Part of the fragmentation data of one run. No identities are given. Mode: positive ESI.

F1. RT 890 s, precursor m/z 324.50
85.027|100
119.048|17
133.100|20
189.161|18
199.165|29
261.219|18
277.215|51
279.231|85
280.235|20
285.203|36
293.209|22
295.229|29
297.240|20
301.134|19
307.098|35
312.324|35
314.341|58
320.290|36

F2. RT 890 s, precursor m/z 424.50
105.068|26
121.064|23
129.056|7
147.066|11
267.123|11
339.270|7
387.180|53
388.180|16
393.279|9
397.302|7
406.284|6
409.164|100
410.163|32
411.284|12
414.301|36
415.307|9
416.316|23
417.315|11

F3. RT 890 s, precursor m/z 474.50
341.019|100
342.019|48
414.300|81
415.301|42
429.094|55
432.312|51
443.325|37
445.118|65
446.123|48
450.326|38
455.230|38
460.337|37
462.274|52
463.257|81
464.284|89
465.269|60
469.290|58
472.302|72

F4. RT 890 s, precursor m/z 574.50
180.102|33
181.104|6
301.155|8
303.170|100
304.174|27
343.165|7
344.171|6
446.174|3
464.281|9
468.250|34
469.252|13
551.301|4
555.298|4
557.270|3
559.317|8
561.320|5
563.338|4

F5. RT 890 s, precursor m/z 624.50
299.134|11
313.149|30
325.151|13
329.125|56
330.128|12
341.124|60
342.125|11
355.068|16
506.200|20
602.152|26
603.158|9
610.183|23
611.182|16
612.182|11
613.289|28
614.297|14
615.312|100
616.316|40

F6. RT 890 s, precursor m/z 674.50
254.250|15
272.256|20
409.164|38
651.226|15
651.343|58
652.348|20
653.311|100
654.331|29
655.305|22
658.295|33
658.394|17
659.313|36
663.268|24
664.323|24
665.336|32
669.248|79
670.256|26
671.225|18

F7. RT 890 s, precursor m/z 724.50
701.188|100
701.378|24
702.198|40
702.353|47
702.531|19
703.214|35
703.341|50
704.373|29
705.338|27
706.348|19
707.206|19
708.364|29
709.402|21
715.264|24
717.211|35
717.354|19
718.220|19
721.370|21

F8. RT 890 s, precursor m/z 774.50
120.081|54
136.073|41
409.161|100
425.137|38
752.442|51
753.499|38
754.194|71
756.270|42
756.437|40
758.250|93
759.234|67
759.359|52
762.433|43
763.419|38
764.146|40
767.292|46
769.485|46
770.397|41

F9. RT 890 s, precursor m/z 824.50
120.081|41
136.077|22
416.213|31
425.136|100
426.147|25
427.134|17
702.346|17
798.400|13
803.467|13
805.508|12
805.741|16
812.519|14
813.303|18
814.281|13
815.447|17
816.555|13
818.471|14
819.440|12

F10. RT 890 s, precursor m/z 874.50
86.096|43
120.079|100
129.100|30
136.074|73
270.145|29
288.153|31
416.213|92
568.316|40
702.337|53
740.307|38
852.866|33
854.439|33
855.412|31
855.810|33
861.875|29
864.462|31
867.371|32
867.568|31

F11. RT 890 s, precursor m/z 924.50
120.079|78
136.074|56
248.124|38
288.152|58
398.206|45
416.212|100
702.329|53
815.429|43
904.641|32
908.457|38
913.292|33
913.458|29
915.281|29
915.440|37
917.903|30
918.902|31
920.185|30
922.530|33

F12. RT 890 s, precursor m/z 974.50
120.080|56
136.075|38
248.126|35
288.156|43
398.202|31
416.214|100
417.217|27
556.276|29
574.285|34
684.330|23
702.342|54
816.435|24
961.540|22
963.991|39
968.986|24
970.433|23
971.087|31
972.225|32

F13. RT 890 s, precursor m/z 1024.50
120.081|38
136.075|29
147.077|20
248.123|27
270.146|24
288.154|48
398.201|36
416.214|100
417.219|21
455.223|18
556.268|28
645.314|20
702.338|50
944.480|18
1001.147|18
1015.602|18
1015.843|20
1018.120|22

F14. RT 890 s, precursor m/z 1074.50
120.079|28
136.075|21
147.075|27
248.125|35
288.155|52
398.198|21
416.215|100
556.273|25
574.275|27
684.329|20
702.340|76
703.344|27
815.431|22
816.410|20
1033.377|21
1063.529|19

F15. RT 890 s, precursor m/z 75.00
53.002|15
53.039|11
55.053|3
59.048|100
60.079|12
61.029|13
63.997|4
65.038|4
69.043|13
70.061|9
71.053|5
72.082|4

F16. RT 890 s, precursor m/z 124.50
55.053|9
58.065|51
59.048|46
59.072|19
65.039|42
69.030|10
70.068|15
72.080|28
73.064|35
77.040|19
91.055|25
92.050|10
93.067|10
115.055|18
118.086|100
120.042|12
121.029|34
122.093|15

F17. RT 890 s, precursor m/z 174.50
65.039|11
77.040|7
91.052|6
93.068|6
105.069|7
115.055|10
119.085|7
121.030|21
132.080|9
135.044|14
135.104|8
137.096|27
149.025|100
150.028|8
158.095|6
158.154|24
159.065|6
166.080|7

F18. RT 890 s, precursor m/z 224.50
91.055|6
93.072|5
95.087|9
121.028|12
135.044|7
139.039|9
149.024|100
150.028|14
153.055|12
159.065|6
161.103|9
177.056|17
203.118|11
205.161|17
207.173|5
209.118|66
210.119|6
220.181|7

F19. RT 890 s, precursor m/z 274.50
57.069|3
121.027|5
135.043|8
139.039|11
149.023|53
150.027|8
153.054|15
209.117|100
210.122|22
211.122|3
251.129|21
252.132|3
254.246|7
256.300|7

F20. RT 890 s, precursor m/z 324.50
85.027|100
112.893|16
133.100|16
183.173|18
209.119|18
227.109|19
277.213|49
279.229|71
285.203|63
293.215|18
297.125|24
297.242|25
307.093|35
311.214|17
312.324|30
314.345|56
317.110|16
320.289|42

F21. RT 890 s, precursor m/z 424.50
105.070|23
121.066|32
147.067|9
267.127|20
339.265|14
387.186|66
388.184|16
404.205|11
409.165|100
409.274|9
410.168|21
411.193|13
411.290|12
412.292|11
414.307|34
415.307|13
416.317|27
417.320|15

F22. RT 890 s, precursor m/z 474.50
339.277|34
341.019|97
414.306|100
415.311|40
429.097|46
432.311|55
445.124|81
446.121|39
450.325|48
459.191|43
460.197|33
460.315|49
462.261|41
463.254|84
464.288|68
465.269|56
466.299|46
472.301|57

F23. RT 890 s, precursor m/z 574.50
180.103|43
181.106|6
301.154|9
303.172|100
304.176|40
343.168|7
344.172|7
464.283|11
465.287|3
466.245|3
468.251|33
469.251|12
546.188|3
551.300|4
559.342|6
561.315|4
563.332|6
569.195|4

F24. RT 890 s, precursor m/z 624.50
299.138|14
313.155|33
325.152|10
329.129|51
341.128|48
342.130|12
355.068|21
506.204|19
602.159|35
607.349|11
610.188|33
611.181|20
612.189|15
613.297|31
614.300|14
615.320|100
616.324|38
617.321|17

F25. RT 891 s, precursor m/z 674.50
254.249|17
313.156|18
409.164|20
443.181|19
651.227|16
651.338|66
653.305|100
654.300|31
655.315|16
658.296|23
662.350|20
663.338|21
664.262|17
665.333|31
669.237|53
670.245|20
671.197|17
672.326|17

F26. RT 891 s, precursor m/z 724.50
409.163|48
425.139|46
701.193|100
701.362|34
702.203|56
703.332|71
704.352|47
707.326|29
708.362|30
709.373|38
711.389|35
715.250|33
717.255|29
718.210|35
719.370|48
720.314|37
721.314|59
722.315|29

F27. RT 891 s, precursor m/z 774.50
120.081|46
409.159|100
410.197|28
425.139|48
589.360|30
736.146|40
751.399|35
753.863|27
754.127|29
756.185|40
756.377|41
757.470|40
758.240|100
759.230|38
759.419|41
764.568|32
765.401|43
768.415|28

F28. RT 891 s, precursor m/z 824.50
120.079|35
136.075|19
416.216|24
425.138|100
426.134|19
702.342|14
802.485|12
805.402|19
805.718|15
811.405|16
814.351|12
815.440|13
816.410|11
816.571|13
817.421|13
819.403|16
821.841|11
822.397|18

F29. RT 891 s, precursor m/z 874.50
86.098|43
120.081|100
129.103|30
136.075|66
248.125|38
288.151|41
398.200|34
416.216|80
607.569|29
684.324|32
702.351|56
838.462|29
851.767|30
856.585|39
856.964|41
860.595|36
865.469|40
867.153|38

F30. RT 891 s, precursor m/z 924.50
120.080|68
136.077|48
248.126|31
288.158|24
416.217|100
556.274|38
684.328|32
702.345|50
815.441|30
901.462|37
908.271|26
911.295|29
913.167|26
916.472|25
917.739|23
921.068|22
922.002|35
922.492|31

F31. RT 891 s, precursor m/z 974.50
120.082|49
136.078|43
147.078|25
248.126|28
270.145|22
288.158|50
398.202|21
416.219|100
574.293|25
684.336|22
702.344|41
956.843|20
965.533|24
968.571|27
968.756|21
970.074|24
970.752|25
971.569|21

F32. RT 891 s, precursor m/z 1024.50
120.082|35
136.076|30
248.127|30
288.157|53
398.208|21
416.218|100
417.220|20
556.277|19
574.289|22
645.324|18
684.346|18
702.343|41
816.417|17
1018.510|19
1020.500|23
1020.635|22
1021.395|18
1022.862|23

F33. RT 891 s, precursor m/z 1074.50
120.080|23
136.077|19
147.077|20
248.124|18
270.146|24
288.158|57
398.202|30
416.215|100
417.216|25
556.277|23
574.285|17
645.317|18
702.345|50
703.341|16
1062.514|20
1066.364|19
1069.342|17

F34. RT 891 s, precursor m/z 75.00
53.001|9
53.040|7
55.056|5
57.056|7
58.065|9
59.049|100
60.046|4
60.079|6
61.026|6
69.043|17
70.063|6
72.084|5
73.062|7

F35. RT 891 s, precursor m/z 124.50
58.066|33
59.050|38
59.072|18
65.040|24
72.081|24
73.065|23
91.054|12
93.057|9
107.076|8
108.053|12
108.081|10
114.093|11
115.051|8
117.071|21
118.087|100
120.087|13
121.030|38
122.099|13

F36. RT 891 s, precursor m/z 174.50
65.039|15
77.039|8
81.070|7
84.961|7
91.056|10
93.036|5
93.068|9
95.051|6
107.051|5
115.057|7
121.029|19
135.048|8
137.097|38
149.024|100
150.028|12
151.115|5
158.159|17
170.101|6

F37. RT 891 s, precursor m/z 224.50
81.071|4
121.028|8
135.046|7
139.040|6
146.085|5
149.024|100
150.027|12
153.054|11
159.068|5
161.107|11
165.063|5
175.151|5
177.055|22
189.101|5
203.119|11
205.161|14
209.118|45
220.185|6

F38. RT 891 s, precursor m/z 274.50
57.069|3
121.026|6
135.042|7
139.038|9
149.022|84
150.025|12
153.054|15
201.047|3
205.085|4
209.116|100
210.120|19
251.128|22
252.133|6
254.247|9
256.300|7

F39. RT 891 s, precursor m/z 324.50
85.028|100
171.107|16
199.163|14
209.117|16
251.126|14
277.215|33
279.231|60
283.185|14
285.203|47
293.207|19
307.096|23
309.207|14
311.208|19
312.325|31
313.328|15
314.343|44
320.290|35
321.290|15

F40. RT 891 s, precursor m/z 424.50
105.071|25
121.066|19
267.124|10
387.183|46
388.188|11
393.283|9
399.241|8
409.165|100
410.170|27
411.220|10
411.287|13
413.218|10
414.305|37
415.308|9
416.318|28
417.312|9
421.229|10
422.258|10

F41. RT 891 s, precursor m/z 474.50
221.083|34
281.252|32
341.022|90
342.022|36
343.016|37
414.298|72
415.293|32
429.093|65
432.314|35
445.122|70
459.202|40
463.253|100
464.275|54
465.280|73
468.246|38
469.296|52
471.278|35
472.308|56

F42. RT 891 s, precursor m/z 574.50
180.103|36
181.106|5
301.157|4
303.174|100
304.176|24
343.169|5
344.172|5
446.171|4
464.286|10
468.254|31
469.252|11
551.307|4
559.328|6
561.313|9
563.332|5
564.344|3
569.191|4
571.298|3

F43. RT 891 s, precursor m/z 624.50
299.143|14
313.154|32
325.154|19
329.129|72
330.132|14
341.129|77
342.133|19
355.071|16
506.209|27
602.159|32
603.185|11
610.182|30
611.187|12
612.193|11
613.299|30
615.321|100
616.323|43
617.301|24

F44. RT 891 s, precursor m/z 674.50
313.164|24
341.019|28
409.164|33
425.138|36
429.094|33
443.185|26
651.340|92
652.330|42
653.315|100
654.323|50
655.291|30
658.296|39
659.282|25
663.407|28
665.324|65
667.252|38
669.243|35
670.256|30

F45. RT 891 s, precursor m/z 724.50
409.157|50
425.138|60
701.215|100
702.196|41
703.328|45
705.339|34
705.420|44
706.422|33
707.248|43
707.394|41
709.383|61
710.371|79
711.391|49
717.219|65
717.355|58
718.208|42
719.201|32
720.351|37

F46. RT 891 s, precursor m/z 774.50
120.080|31
409.159|85
752.212|42
753.286|41
753.892|41
754.199|66
756.470|33
758.238|100
758.453|42
759.230|74
759.351|63
760.234|66
762.238|38
763.428|57
765.396|32
769.475|36
771.488|36
772.540|29

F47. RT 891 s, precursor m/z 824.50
86.095|10
120.080|20
136.075|12
416.210|13
425.136|100
426.139|22
427.140|10
801.535|9
803.389|11
807.415|12
811.429|9
813.469|13
814.687|10
815.401|10
816.441|16
816.591|13
820.294|9
822.984|9

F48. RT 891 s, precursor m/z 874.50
86.097|35
120.082|81
136.077|53
248.125|36
288.157|25
416.219|100
417.215|25
556.280|29
853.401|29
853.817|33
854.176|30
854.408|26
855.525|30
857.569|27
860.547|44
865.094|25
868.792|28
872.087|28

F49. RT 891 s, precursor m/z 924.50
120.081|64
136.076|51
147.076|23
248.127|32
270.146|25
288.157|34
398.205|29
416.212|100
455.231|22
556.276|30
702.347|47
703.347|22
797.412|26
815.425|32
908.239|24
919.546|25
919.913|22
921.518|29

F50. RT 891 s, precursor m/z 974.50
120.080|57
136.076|46
147.077|24
248.125|32
288.158|54
416.217|100
556.272|25
574.287|29
702.345|55
703.356|27
953.505|24
965.530|26
966.529|31
968.870|24
969.329|34
970.544|31
970.690|25
971.041|43

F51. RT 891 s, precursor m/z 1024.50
120.082|31
136.077|27
147.077|25
248.127|29
288.157|54
398.203|26
416.217|100
417.217|25
556.287|22
702.339|51
703.347|19
816.423|20
1009.505|22
1018.594|19
1020.315|20
1020.667|21
1022.564|20
1022.924|23

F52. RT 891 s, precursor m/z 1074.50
120.081|21
136.077|17
147.076|17
248.123|25
288.157|46
398.204|17
416.218|100
417.220|26
556.285|18
574.285|19
645.313|17
684.341|14
702.340|46
703.351|17
1052.506|13

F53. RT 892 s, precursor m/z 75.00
53.003|15
53.039|3
58.871|4
59.049|100
60.049|5
60.079|4
61.034|9
69.045|23
70.064|8
72.079|4

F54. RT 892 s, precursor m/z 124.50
58.065|74
59.048|47
59.072|18
65.038|54
72.080|15
73.065|23
77.040|19
79.053|15
80.026|21
91.056|11
93.057|24
108.084|12
115.058|21
118.087|100
120.083|13
121.032|42
122.054|15
122.094|15

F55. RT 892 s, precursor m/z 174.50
65.038|24
73.063|8
77.038|12
93.032|8
105.069|10
107.049|10
115.057|9
117.067|7
121.028|20
130.061|9
135.044|14
135.113|8
137.094|25
141.074|7
149.023|100
150.025|8
158.158|19
162.113|7

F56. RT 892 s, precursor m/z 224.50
91.054|6
95.087|5
121.028|8
139.038|6
146.086|6
149.023|100
150.025|10
153.054|9
159.066|9
161.105|8
165.054|6
177.054|23
195.101|14
203.114|11
205.157|21
209.116|62
217.111|5
220.183|6

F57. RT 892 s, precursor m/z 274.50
135.042|8
139.037|8
149.022|58
150.025|7
153.052|14
195.101|9
205.085|7
209.116|100
210.120|21
251.127|24
252.129|6
254.246|8
256.298|7

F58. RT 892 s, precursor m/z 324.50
85.029|100
91.055|16
183.174|24
209.118|16
269.130|21
277.219|42
279.232|49
283.181|17
285.205|74
295.226|23
297.244|16
307.089|37
309.215|27
311.209|30
312.324|22
314.341|49
320.295|32
321.134|17

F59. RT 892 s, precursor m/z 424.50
105.069|31
121.065|20
185.124|9
267.123|15
339.270|12
387.183|46
388.186|13
401.203|7
409.164|100
410.165|26
410.292|9
411.284|18
414.300|37
415.309|12
416.318|19
417.213|9
417.317|7
419.224|8

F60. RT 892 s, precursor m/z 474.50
281.249|28
341.017|73
414.299|59
415.301|28
429.088|46
432.311|35
445.111|56
446.118|28
450.318|46
453.203|43
458.248|31
462.258|36
463.247|100
464.282|71
465.263|48
469.288|43
471.276|28
472.300|48

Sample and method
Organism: Homo sapiens
MS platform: TripleTOF 5600+
This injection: method: SWATH positive mode; material: serum; clinical group: NASH with hepatocellular carcinoma
Title: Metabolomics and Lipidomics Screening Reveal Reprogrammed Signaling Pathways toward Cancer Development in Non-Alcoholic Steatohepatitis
